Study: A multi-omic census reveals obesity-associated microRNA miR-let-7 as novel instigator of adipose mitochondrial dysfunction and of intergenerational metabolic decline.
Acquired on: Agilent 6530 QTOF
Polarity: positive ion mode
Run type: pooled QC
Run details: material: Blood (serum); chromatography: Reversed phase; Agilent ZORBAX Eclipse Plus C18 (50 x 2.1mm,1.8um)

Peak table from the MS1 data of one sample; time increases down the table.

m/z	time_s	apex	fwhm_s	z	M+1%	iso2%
115.040	175	3.6e3	4	-	-	-
87.044	175	2.0e3	4	-	-	-
203.050	175	1.3e3	4	-	-	-
245.151	175	9.0e2	9	-	-	-
201.074	175	3.3e3	3	-	-	-
203.012	175	1.6e3	3	-	-	-
101.077	176	1.3e3	22	-	-	-
130.045	176	9.6e2	4	-	-	-
86.096	176	8.4e2	6	-	-	-
99.045	177	1.7e3	5	-	-	-
156.045	177	1.6e3	11	-	-	-
142.962	177	1.2e3	5	-	-	-
88.508	177	8.2e2	5	-	-	-
186.074	177	1.1e3	6	-	-	-
91.505	177	8.9e2	5	-	-	-
223.991	178	1.5e3	23	-	-	-
154.970	178	1.3e3	11	-	-	-
184.988	178	9.6e2	5	-	-	-
151.035	178	1.4e3	17	-	-	-
203.052	179	1.5e3	9	-	-	-
959.965	179	8.4e2	13	-	-	-
151.096	180	7.2e2	2	-	-	-
279.133	180	1.3e3	7	-	-	-
108.962	180	8.2e2	5	-	-	-
156.047	180	1.7e3	3	-	-	-
152.026	180	7.4e2	4	-	-	-
113.964	181	8.8e2	7	-	-	-
96.961	181	8.5e2	5	-	-	-
193.928	181	7.7e2	7	-	-	-
361.137	181	7.5e2	7	-	-	-
279.137	181	1.3e3	3	-	-	-
151.037	181	8.5e2	3	-	-	-
348.163	181	7.7e2	3	-	-	-
159.001	182	1.2e3	7	-	-	-
183.988	182	1.0e3	28	-	-	-
207.985	182	1.0e3	17	-	-	-
212.001	183	1.2e3	4	-	-	-
253.027	183	1.2e3	5	-	-	-
142.052	183	8.8e2	3	-	-	-
197.996	183	8.7e2	26	-	-	-
61.039	184	1.1e3	11	-	-	-
194.121	184	7.9e2	4	-	-	-
90.009	184	9.2e2	31	-	-	-
110.015	185	1.2e3	3	-	-	-
159.968	185	1.1e3	10	-	-	-
124.086	185	1.1e3	5	-	-	-
419.314	185	1.0e3	16	-	-	-
149.985	185	7.0e2	3	-	-	-
146.072	186	1.1e3	4	-	-	-
922.330	186	1.1e3	2	-	-	-
60.046	187	2.1e3	8	-	-	-
172.960	187	1.3e3	3	-	-	-
42.035	187	1.3e3	3	-	-	-
184.984	187	1.1e3	14	-	-	-
257.970	187	7.7e2	3	-	-	-
96.959	187	7.2e2	4	-	-	-
56.942	187	7.0e2	38	-	-	-
179.991	188	3.5e3	65	-	-	-
90.508	188	1.4e3	28	-	-	-
100.157	188	6.9e2	3	-	-	-
223.992	188	1.7e3	21	-	-	-
145.049	188	1.7e3	4	-	-	-
124.087	189	1.3e3	22	-	-	-
144.056	189	9.2e2	3	-	-	-
172.957	189	1.4e3	21	-	-	-
224.130	189	1.0e3	1	-	-	-
186.074	189	9.7e2	7	-	-	-
84.960	189	1.4e3	17	-	-	-
203.053	189	1.2e3	6	-	-	-
127.039	190	7.7e2	22	-	-	-
145.047	190	1.9e3	12	-	-	-
156.045	190	1.7e3	11	-	-	-
151.035	191	1.2e3	17	-	-	-
96.962	191	9.4e2	12	-	-	-
83.061	191	1.3e3	4	-	-	-
130.966	191	1.1e3	38	-	-	-
234.952	191	6.9e2	9	-	-	-
176.128	192	1.5e3	3	-	-	-
140.965	192	1.1e3	3	-	-	-
181.987	192	1.0e3	15	-	-	-
256.011	192	6.9e2	3	-	-	-
146.071	192	1.0e3	4	-	-	-
234.029	192	9.8e2	4	-	-	-
173.076	192	8.3e2	3	-	-	-
146.074	193	1.1e3	5	-	-	-
207.985	193	1.1e3	13	-	-	-
90.510	193	1.1e3	3	-	-	-
131.929	193	9.6e2	22	-	-	-
419.312	193	9.4e2	2	-	-	-
89.008	193	7.5e2	7	-	-	-
128.069	193	9.1e2	9	-	-	-
160.076	193	7.8e2	3	-	-	-
257.968	194	8.5e2	15	-	-	-
116.976	194	1.5e3	27	-	-	-
223.989	194	1.5e3	4	-	-	-
160.079	194	9.7e2	3	-	-	-
108.961	194	7.2e2	14	-	-	-
152.028	195	7.3e2	3	-	-	-
110.011	195	1.5e3	13	-	-	-
68.994	195	9.7e2	15	-	-	-
143.960	195	7.9e2	3	-	-	-
154.968	196	1.5e3	20	-	-	-
139.964	196	1.4e3	4	-	-	-
224.129	196	1.2e3	2	-	-	-
959.963	196	1.1e3	23	-	-	-
656.171	196	7.0e2	4	1	57	-
193.931	196	7.0e2	3	-	-	-
156.044	196	2.1e3	7	-	-	-
61.038	196	1.5e3	14	-	-	-
186.075	196	1.1e3	19	-	-	-
694.133	196	1.0e3	2	-	-	-
328.086	196	7.8e2	3	-	-	-
419.317	196	7.7e2	4	-	-	-
140.961	196	9.5e2	2	-	-	-
109.076	196	8.5e2	21	-	-	-
655.170	197	2.3e3	4	-	-	-
184.983	197	8.4e2	3	-	-	-
170.080	197	7.1e2	3	-	-	-
69.034	198	1.2e3	3	-	-	-
130.969	198	8.3e2	7	-	-	-
144.988	198	7.1e2	3	-	-	-
130.085	198	8.6e2	3	-	-	-
158.962	198	3.5e3	89	-	-	-
149.986	198	1.0e3	7	-	-	-
166.047	199	1.4e3	3	-	-	-
180.989	199	1.2e3	8	-	-	-
224.127	199	1.6e3	9	-	-	-
419.313	199	8.3e2	12	-	-	-
181.990	199	7.1e2	3	-	-	-
184.989	199	9.3e2	2	-	-	-
145.051	200	1.5e3	8	-	-	-
159.001	200	1.3e3	4	-	-	-
213.084	200	7.9e2	2	-	-	-
245.151	200	1.3e3	8	-	-	-
207.986	200	1.2e3	8	-	-	-
298.115	200	8.6e2	4	-	-	-
263.077	200	7.8e2	4	-	-	-
336.071	201	2.0e3	3	-	-	-
320.096	201	4.3e3	3	-	-	-
146.069	201	1.2e3	3	-	-	-
371.193	201	1.2e3	5	-	-	-
152.024	201	9.1e2	18	-	-	-
192.066	201	1.6e3	4	-	-	-
943.991	201	1.3e3	53	-	-	-
113.963	201	8.6e2	13	-	-	-
437.171	201	7.1e2	2	-	-	-
433.155	201	6.9e2	2	-	-	-
167.015	202	1.4e3	2	-	-	-
203.051	202	9.4e2	5	-	-	-
924.015	202	1.6e3	23	-	-	-
140.960	202	7.8e2	7	-	-	-
142.961	202	1.4e3	26	-	-	-
184.984	203	9.7e2	10	-	-	-
200.995	203	7.1e2	6	-	-	-
130.008	203	3.4e3	83	-	-	-
156.043	204	2.1e3	11	-	-	-
139.964	204	1.2e3	11	-	-	-
183.988	204	1.2e3	17	-	-	-
81.521	204	3.8e3	78	-	-	-
367.149	204	3.4e3	3	1	32	-
195.995	204	1.2e3	7	-	-	-
146.078	204	1.5e3	6	-	-	-
203.055	204	7.6e2	5	-	-	-
139.051	204	7.1e2	8	-	-	-
90.509	205	1.7e3	2	-	-	-
110.012	205	1.3e3	13	-	-	-
128.072	205	8.1e2	5	-	-	-
104.107	205	8.1e2	4	-	-	-
167.012	205	1.9e3	7	-	-	-
61.037	205	1.0e3	3	-	-	-
217.103	205	7.6e2	5	-	-	-
150.056	205	7.1e2	4	-	-	-
102.128	206	9.5e2	9	-	-	-
101.078	206	1.7e3	11	-	-	-
959.967	206	8.2e2	5	-	-	-
159.969	206	1.0e3	9	-	-	-
194.118	207	2.9e3	7	-	-	-
195.121	207	8.1e2	5	-	-	-
505.225	207	3.9e3	3	1	25	-
100.156	207	9.6e2	11	-	-	-
181.987	207	8.8e2	8	-	-	-
136.051	207	2.7e3	19	-	-	-
392.170	208	1.6e3	1	-	-	-
61.040	208	7.1e2	2	-	-	-
127.039	208	7.2e2	1	-	-	-
265.153	209	8.0e2	3	-	-	-
378.133	209	2.6e3	3	-	-	-
247.111	209	1.0e3	3	-	-	-
204.040	209	1.0e3	2	-	-	-
266.012	209	3.5e3	4	1	17	14
210.049	209	2.6e3	5	-	-	-
550.163	209	2.3e3	2	-	-	-
520.203	209	1.4e3	2	-	-	-
369.113	209	1.4e3	3	-	-	-
148.077	209	1.2e3	3	-	-	-
685.279	209	9.7e2	1	-	-	-
385.085	210	2.4e3	3	1	34	16
210.052	210	2.3e3	3	-	-	-
534.192	210	1.7e3	2	1	37	-
105.044	210	1.6e3	2	-	-	-
594.127	210	1.4e3	3	-	-	-
265.817	210	1.2e3	3	-	-	-
79.055	210	1.1e3	3	-	-	-
190.108	210	1.1e3	2	-	-	-
795.431	210	9.3e2	2	-	-	-
119.077	210	9.2e2	2	-	-	-
573.149	210	8.6e2	2	-	-	-
320.098	210	8.6e2	2	-	-	-
168.195	210	7.8e2	2	-	-	-
254.059	210	7.8e2	2	-	-	-
250.040	210	1.2e3	4	-	-	-
407.065	210	1.1e3	3	-	-	-
234.062	210	7.4e2	2	-	-	-
167.013	211	1.6e3	9	-	-	-
110.014	211	1.0e3	4	-	-	-
151.035	211	1.1e3	27	-	-	-
250.094	212	3.1e3	2	-	-	-
305.086	212	1.7e3	2	-	-	-
217.103	212	7.7e2	4	-	-	-
143.959	212	7.3e2	2	-	-	-
137.047	213	1.2e3	1	-	-	-
142.962	213	1.0e3	18	-	-	-
136.051	213	1.9e3	2	-	-	-
224.130	213	1.0e3	2	-	-	-
124.087	213	9.8e2	12	-	-	-
140.962	213	8.4e2	18	-	-	-
311.072	214	1.1e3	2	-	-	-
190.046	214	8.8e2	2	-	-	-
168.065	214	4.1e3	2	-	-	-
417.703	214	3.6e3	2	2	43	-
487.738	214	1.8e3	2	2	70	-
419.191	214	1.4e3	2	-	-	-
555.280	214	1.3e3	1	-	-	-
197.038	214	1.1e3	1	-	-	-
159.969	214	1.0e3	5	-	-	-
433.168	214	1.0e3	2	-	-	-
850.367	214	9.8e2	2	1	43	-
258.147	214	8.7e2	2	-	-	-
857.378	214	7.1e2	2	-	-	-
379.054	215	4.4e3	1	-	-	-
265.079	215	4.2e3	3	1	10	-
373.035	215	3.4e3	2	-	-	-
243.098	215	3.3e3	3	-	-	-
425.685	215	2.8e3	2	-	-	-
117.055	215	2.1e3	3	-	-	-
128.069	215	2.0e3	3	-	-	-
71.050	215	1.7e3	3	-	-	-
241.027	215	1.6e3	3	-	-	-
866.334	215	1.5e3	2	1	38	-
99.045	215	1.3e3	3	-	-	-
310.131	215	1.2e3	4	-	-	-
537.263	215	1.1e3	1	-	-	-
81.034	215	1.1e3	2	-	-	-
326.671	215	7.3e2	2	-	-	-
161.543	215	7.2e2	1	-	-	-
184.988	215	7.0e2	5	-	-	-
432.137	215	1.4e3	3	-	-	-
393.137	215	9.3e2	2	-	-	-
155.011	215	7.0e2	2	-	-	-
267.096	215	1.9e3	2	-	-	-
257.097	215	8.8e2	3	-	-	-
959.963	215	7.3e2	4	-	-	-
237.088	216	1.9e3	3	-	-	-
378.141	216	9.0e2	3	-	-	-
370.158	216	2.1e3	2	-	-	-
245.100	216	7.3e2	2	-	-	-
318.153	217	4.2e3	2	-	-	-
310.128	217	1.7e3	4	-	-	-
201.994	217	1.3e3	2	-	-	-
113.961	217	7.7e2	3	-	-	-
116.069	217	2.2e3	6	-	-	-
176.091	217	1.5e3	2	-	-	-
172.096	217	1.4e3	2	-	-	-
345.987	217	1.3e3	2	-	-	-
130.967	217	8.5e2	12	-	-	-
116.071	217	2.3e3	5	-	-	-
145.047	217	1.7e3	41	-	-	-
110.013	217	1.3e3	3	-	-	-
276.006	217	1.2e3	2	-	-	-
194.008	217	9.0e2	2	-	-	-
195.994	218	1.2e3	10	-	-	-
131.929	218	8.2e2	17	-	-	-
186.075	218	7.5e2	18	-	-	-
276.180	218	3.0e3	2	-	-	-
136.051	218	2.2e3	11	-	-	-
223.993	218	9.7e2	4	-	-	-
310.131	219	1.1e3	3	-	-	-
173.078	219	2.1e3	6	-	-	-
156.042	219	1.4e3	4	-	-	-
223.988	219	1.3e3	6	-	-	-
154.969	219	1.2e3	12	-	-	-
224.126	219	1.2e3	5	-	-	-
183.987	219	7.5e2	7	-	-	-
208.125	219	1.1e3	1	-	-	-
102.127	219	1.0e3	29	-	-	-
151.096	219	9.9e2	11	-	-	-
191.089	220	3.6e3	1	-	-	-
226.130	220	1.9e3	2	-	-	-
262.165	220	1.6e3	2	-	-	-
247.060	220	1.1e3	3	-	-	-
109.075	220	9.0e2	11	-	-	-
158.962	220	3.1e3	13	-	-	-
219.134	220	1.9e3	2	-	-	-
110.011	220	1.5e3	3	-	-	-
291.158	220	1.4e3	2	-	-	-
334.185	220	1.0e3	2	-	-	-
103.043	220	9.6e2	4	-	-	-
774.406	220	8.3e2	1	-	-	-
143.993	220	8.1e2	8	-	-	-
142.960	220	7.6e2	3	-	-	-
318.152	220	3.9e3	2	-	-	-
100.185	220	1.0e3	4	-	-	-
407.205	220	9.3e2	3	-	-	-
407.106	221	2.7e3	2	-	-	-
149.986	221	7.8e2	20	-	-	-
257.969	221	7.2e2	4	-	-	-
363.142	221	7.0e2	3	-	-	-
156.045	221	1.4e3	4	-	-	-
81.938	221	1.5e3	20	-	-	-
257.100	221	1.4e3	2	-	-	-
195.123	221	1.4e3	7	-	-	-
393.138	221	1.1e3	3	-	-	-
333.106	221	1.1e3	2	-	-	-
346.183	221	8.7e2	2	3	58	-
195.993	222	1.1e3	9	-	-	-
180.988	222	8.8e2	4	-	-	-
209.100	222	8.2e2	2	-	-	-
59.060	222	7.2e2	3	-	-	-
272.111	222	3.8e3	3	-	-	-
154.967	222	1.3e3	3	-	-	-
130.964	222	7.4e2	2	-	-	-
221.093	222	3.2e3	8	-	-	-
182.081	222	2.2e3	2	-	-	-
225.075	222	1.5e3	2	-	-	-
392.188	222	1.2e3	2	-	-	-
196.123	222	1.0e3	3	-	-	-
159.969	222	1.0e3	11	-	-	-
319.128	222	9.1e2	3	-	-	-
246.143	222	8.8e2	2	-	-	-
229.072	223	1.1e3	2	-	-	-
109.076	223	9.7e2	8	-	-	-
160.099	223	9.4e2	4	-	-	-
172.955	223	1.4e3	3	-	-	-
223.992	223	1.4e3	5	-	-	-
202.142	223	1.3e3	2	-	-	-
224.129	223	9.7e2	4	-	-	-
88.509	223	9.0e2	6	-	-	-
123.062	223	8.1e2	5	-	-	-
184.985	223	7.5e2	5	-	-	-
106.086	223	3.0e3	10	-	-	-
261.141	223	7.3e2	2	-	-	-
436.196	224	1.6e3	2	-	-	-
924.021	224	1.3e3	9	-	-	-
230.140	224	1.1e3	4	-	-	-
86.096	224	7.0e2	4	-	-	-
172.957	224	1.2e3	25	-	-	-
260.161	224	1.2e3	2	-	-	-
154.970	224	1.0e3	5	-	-	-
158.965	224	2.6e3	2	-	-	-
110.013	224	1.7e3	5	-	-	-
359.191	224	1.7e3	3	-	-	-
156.043	224	1.3e3	4	-	-	-
113.961	224	7.3e2	3	-	-	-
61.037	224	6.9e2	7	-	-	-
280.139	225	3.9e3	1	-	-	-
227.108	225	1.4e3	2	-	-	-
318.160	225	1.3e3	3	-	-	-
90.009	225	1.0e3	26	-	-	-
188.092	225	1.5e3	2	-	-	-
89.008	225	9.0e2	10	-	-	-
146.079	225	7.5e2	6	-	-	-
197.999	225	7.3e2	8	-	-	-
191.082	225	4.0e3	1	-	-	-
238.071	225	9.5e2	2	-	-	-
216.087	226	3.4e3	2	-	-	-
178.054	226	2.5e3	4	-	-	-
274.125	226	1.3e3	3	-	-	-
252.073	226	9.1e2	2	-	-	-
89.060	226	4.1e3	2	-	-	-
177.112	226	2.7e3	2	-	-	-
279.075	226	2.6e3	3	-	-	-
117.041	226	2.1e3	1	-	-	-
151.096	226	1.4e3	2	-	-	-
125.026	226	1.4e3	2	-	-	-
196.238	226	1.3e3	2	-	-	-
240.180	226	1.2e3	3	-	-	-
207.986	226	1.1e3	7	-	-	-
45.034	226	9.6e2	2	-	-	-
315.063	227	1.1e3	2	-	-	-
150.050	227	9.1e2	3	-	-	-
183.991	227	7.8e2	2	-	-	-
447.183	227	2.2e3	2	-	-	-
203.137	227	1.8e3	2	-	-	-
132.010	227	8.1e2	3	-	-	-
163.096	227	4.1e3	2	-	-	-
713.220	227	4.0e3	2	1	41	-
189.123	227	1.8e3	2	-	-	-
191.090	228	3.6e3	2	-	-	-
484.757	228	2.5e3	2	2	55	-
619.118	228	1.6e3	1	-	-	-
